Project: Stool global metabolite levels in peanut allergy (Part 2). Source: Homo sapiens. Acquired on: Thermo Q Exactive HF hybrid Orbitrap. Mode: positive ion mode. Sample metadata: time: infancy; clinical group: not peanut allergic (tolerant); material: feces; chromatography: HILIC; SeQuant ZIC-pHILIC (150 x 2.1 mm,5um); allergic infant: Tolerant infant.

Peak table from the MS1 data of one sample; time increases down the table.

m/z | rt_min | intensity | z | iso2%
324.1088 | 7.92 | 1.6e5 | - | -
188.1110 | 7.92 | 1.5e5 | - | -
223.0938 | 7.92 | 1.3e5 | - | -
204.1918 | 7.92 | 1.3e5 | - | -
86.3624 | 7.92 | 1.3e5 | - | -
360.2030 | 7.92 | 1.3e5 | - | -
256.0924 | 7.92 | 1.3e5 | - | -
96.2242 | 7.92 | 1.2e5 | - | -
77.9432 | 7.92 | 1.2e5 | - | -
159.0767 | 7.95 | 6.2e5 | - | -
130.0592 | 7.95 | 6.1e5 | - | -
342.1964 | 7.95 | 5.7e5 | - | -
211.0696 | 7.95 | 5.6e5 | - | -
336.1824 | 7.95 | 5.5e5 | 1 | -
190.1074 | 7.95 | 3.7e5 | - | -
342.2000 | 7.95 | 3.4e5 | - | -
141.0371 | 7.95 | 3.1e5 | - | -
259.1751 | 7.95 | 2.8e5 | - | -
241.1534 | 7.95 | 2.6e5 | - | -
204.1220 | 7.95 | 2.4e5 | - | -
355.2237 | 7.95 | 2.0e5 | - | -
182.0927 | 7.95 | 1.9e5 | - | -
443.2679 | 7.95 | 1.9e5 | - | -
250.1659 | 7.95 | 1.8e5 | - | -
227.1268 | 7.95 | 1.8e5 | - | -
195.0618 | 7.95 | 1.8e5 | - | -
166.1441 | 7.95 | 1.8e5 | - | -
556.1632 | 7.95 | 1.7e5 | - | -
111.0445 | 7.95 | 1.2e5 | - | -
327.0064 | 7.95 | 1.2e5 | - | -
82.0657 | 7.95 | 1.2e5 | - | -
172.0608 | 7.98 | 5.5e5 | - | -
211.0682 | 7.98 | 5.2e5 | - | -
208.1185 | 7.98 | 4.5e5 | - | -
320.1829 | 7.98 | 3.1e5 | - | -
87.1003 | 7.98 | 2.9e5 | - | -
318.1925 | 7.98 | 2.5e5 | - | -
296.1336 | 7.98 | 2.4e5 | - | -
171.0768 | 7.98 | 2.2e5 | - | -
421.2661 | 7.98 | 2.1e5 | - | -
203.1400 | 7.98 | 2.0e5 | - | -
347.1255 | 7.98 | 1.8e5 | - | -
248.1138 | 7.98 | 1.7e5 | - | -
196.0603 | 7.98 | 1.6e5 | - | -
463.1892 | 7.98 | 1.4e5 | - | -
966.1834 | 7.98 | 1.3e5 | 2 | -
315.1564 | 7.98 | 1.1e5 | - | -
322.1396 | 7.98 | 9.7e4 | - | -
130.1138 | 8.00 | 6.3e5 | - | -
132.1293 | 8.00 | 5.6e5 | 3 | -
132.0753 | 8.00 | 4.4e5 | - | -
175.1080 | 8.00 | 4.3e5 | - | -
358.7187 | 8.00 | 3.3e5 | - | -
173.1288 | 8.00 | 3.0e5 | - | -
173.0673 | 8.00 | 2.9e5 | - | -
182.1029 | 8.00 | 2.3e5 | - | -
231.1711 | 8.00 | 2.2e5 | - | -
280.1392 | 8.00 | 1.9e5 | - | -
323.1460 | 8.00 | 1.8e5 | - | -
81.0341 | 8.00 | 1.6e5 | - | -
234.0965 | 8.00 | 1.5e5 | - | -
296.1364 | 8.00 | 1.5e5 | - | -
289.2058 | 8.00 | 1.4e5 | - | -
300.1457 | 8.00 | 1.1e5 | - | -
139.1487 | 8.00 | 1.1e5 | - | -
130.0326 | 8.00 | 1.1e5 | - | -
278.1608 | 8.00 | 1.0e5 | - | -
441.2058 | 8.00 | 1.0e5 | - | -
131.7421 | 8.00 | 9.9e4 | - | -
184.0971 | 8.00 | 9.8e4 | - | -
364.1732 | 8.02 | 2.8e5 | - | -
320.1796 | 8.02 | 2.7e5 | - | -
188.0923 | 8.02 | 2.7e5 | - | -
318.1893 | 8.02 | 2.6e5 | - | -
69.0706 | 8.02 | 2.4e5 | - | -
249.1245 | 8.02 | 1.7e5 | - | -
195.0629 | 8.02 | 1.7e5 | - | -
326.1821 | 8.05 | 3.3e5 | - | -
260.1392 | 8.05 | 3.0e5 | 2 | -
133.0991 | 8.05 | 1.9e5 | - | -
345.2511 | 8.05 | 1.9e5 | - | -
160.0736 | 8.05 | 1.6e5 | - | -
276.1797 | 8.05 | 1.6e5 | - | -
95.0612 | 8.05 | 1.4e5 | - | -
128.0710 | 8.05 | 1.3e5 | - | -
201.0866 | 8.05 | 1.2e5 | - | -
126.0551 | 8.05 | 1.1e5 | - | -
100.1125 | 8.05 | 1.0e5 | - | -
364.1693 | 8.07 | 4.8e5 | - | -
163.0602 | 8.07 | 4.6e5 | - | -
326.1790 | 8.07 | 3.5e5 | - | -
149.1175 | 8.07 | 3.4e5 | - | -
159.0769 | 8.07 | 3.3e5 | - | -
260.1416 | 8.07 | 3.2e5 | 2 | -
134.1063 | 8.07 | 2.4e5 | - | -
124.0253 | 8.07 | 2.3e5 | - | -
238.1282 | 8.07 | 2.2e5 | - | -
106.9988 | 8.07 | 2.0e5 | - | -
233.1335 | 8.07 | 1.9e5 | - | -
966.4316 | 8.07 | 1.5e5 | - | -
127.0393 | 8.07 | 1.5e5 | - | -
102.0553 | 8.07 | 1.4e5 | - | -
217.1554 | 8.07 | 1.3e5 | - | -
266.1010 | 8.07 | 1.1e5 | - | -
132.1299 | 8.09 | 5.2e5 | - | -
118.1094 | 8.09 | 4.6e5 | - | -
249.1221 | 8.09 | 2.7e5 | - | -
231.1692 | 8.09 | 2.5e5 | - | -
160.0609 | 8.09 | 2.3e5 | - | -
345.2477 | 8.09 | 1.8e5 | - | -
323.1432 | 8.09 | 1.7e5 | - | -
106.9991 | 8.09 | 1.6e5 | - | -
349.1731 | 8.09 | 1.5e5 | - | -
349.1703 | 8.09 | 1.4e5 | - | -
248.1477 | 8.09 | 1.4e5 | - | -
127.0730 | 8.09 | 1.2e5 | - | -
447.2154 | 8.09 | 1.2e5 | - | -
355.1688 | 8.09 | 1.0e5 | - | -
148.0609 | 8.11 | 1.9e5 | - | -
181.0498 | 8.11 | 1.6e5 | - | -
85.0289 | 8.11 | 1.4e5 | - | -
358.1359 | 8.11 | 1.4e5 | - | -
232.1190 | 8.11 | 1.2e5 | - | -
224.1109 | 8.11 | 1.1e5 | - | -
408.7374 | 8.14 | 2.3e5 | 2 | -
205.0822 | 8.14 | 1.8e5 | - | -
202.2280 | 8.14 | 1.1e5 | - | -
377.1541 | 8.14 | 9.9e4 | - | -
97.0290 | 8.14 | 9.9e4 | - | -
160.0610 | 8.16 | 4.1e5 | - | -
358.1317 | 8.16 | 1.9e5 | - | -
414.1910 | 8.16 | 1.7e5 | - | -
233.1360 | 8.16 | 1.7e5 | - | -
475.2499 | 8.16 | 1.5e5 | - | -
159.0772 | 8.16 | 1.5e5 | - | -
248.1503 | 8.16 | 1.4e5 | - | -
300.1424 | 8.16 | 1.3e5 | - | -
322.1784 | 8.16 | 1.2e5 | - | -
258.1072 | 8.16 | 1.1e5 | - | -
396.2150 | 8.16 | 1.0e5 | - | -
199.0365 | 8.16 | 1.0e5 | - | -
316.1736 | 8.16 | 1.0e5 | - | -
276.1822 | 8.16 | 1.0e5 | - | -
118.1328 | 8.16 | 9.8e4 | - | -
161.0561 | 8.18 | 5.5e5 | - | -
118.0640 | 8.18 | 4.9e5 | - | -
150.0925 | 8.18 | 2.7e5 | - | -
124.0254 | 8.18 | 2.2e5 | - | -
184.0645 | 8.18 | 2.0e5 | - | -
173.1291 | 8.18 | 1.6e5 | - | -
213.0878 | 8.18 | 1.5e5 | - | -
119.0837 | 8.18 | 1.4e5 | - | -
439.2410 | 8.18 | 1.2e5 | 2 | -
499.2114 | 8.18 | 1.2e5 | - | -
140.0345 | 8.18 | 1.1e5 | - | -
245.1232 | 8.18 | 9.8e4 | - | -
202.1077 | 8.18 | 9.7e4 | - | -
238.1258 | 8.21 | 3.1e5 | - | -
414.1862 | 8.21 | 2.3e5 | - | -
343.1569 | 8.21 | 2.2e5 | - | -
201.0870 | 8.21 | 2.1e5 | - | -
475.2449 | 8.21 | 2.0e5 | - | -
171.1495 | 8.21 | 1.7e5 | - | -
465.2607 | 8.21 | 1.7e5 | - | -
160.6073 | 8.21 | 1.6e5 | - | -
252.1580 | 8.21 | 1.5e5 | - | -
161.5792 | 8.21 | 1.4e5 | - | -
143.0818 | 8.21 | 1.3e5 | - | -
133.0725 | 8.21 | 1.2e5 | - | -
115.0869 | 8.21 | 1.2e5 | - | -
396.2106 | 8.21 | 1.1e5 | - | -
272.1250 | 8.21 | 1.1e5 | - | -
161.0713 | 8.21 | 1.1e5 | - | -
447.2191 | 8.21 | 1.0e5 | - | -
260.6425 | 8.21 | 1.0e5 | - | -
118.0633 | 8.24 | 6.3e5 | - | -
72.0815 | 8.24 | 6.1e5 | - | -
449.2295 | 8.24 | 5.8e5 | 1 | -
158.0684 | 8.24 | 4.3e5 | - | -
151.0581 | 8.24 | 3.8e5 | - | -
169.0587 | 8.24 | 3.5e5 | - | -
146.0816 | 8.24 | 3.1e5 | - | -
225.1197 | 8.24 | 3.0e5 | - | -
307.1595 | 8.24 | 2.6e5 | - | -
205.0829 | 8.24 | 2.5e5 | - | -
192.0874 | 8.24 | 2.4e5 | - | -
189.0734 | 8.24 | 2.3e5 | - | -
109.0636 | 8.24 | 2.2e5 | - | -
102.0556 | 8.24 | 2.1e5 | - | -
359.2380 | 8.24 | 2.1e5 | - | -
343.1607 | 8.24 | 2.0e5 | - | -
148.0433 | 8.24 | 1.7e5 | - | -
258.1097 | 8.24 | 1.4e5 | - | -
304.1596 | 8.24 | 1.3e5 | - | -
372.1815 | 8.24 | 1.2e5 | - | -
117.7821 | 8.24 | 1.2e5 | - | -
149.6225 | 8.24 | 1.1e5 | - | -
146.0603 | 8.24 | 1.1e5 | - | -
97.9919 | 8.24 | 1.0e5 | - | -
256.1167 | 8.26 | 6.0e5 | 1 | -
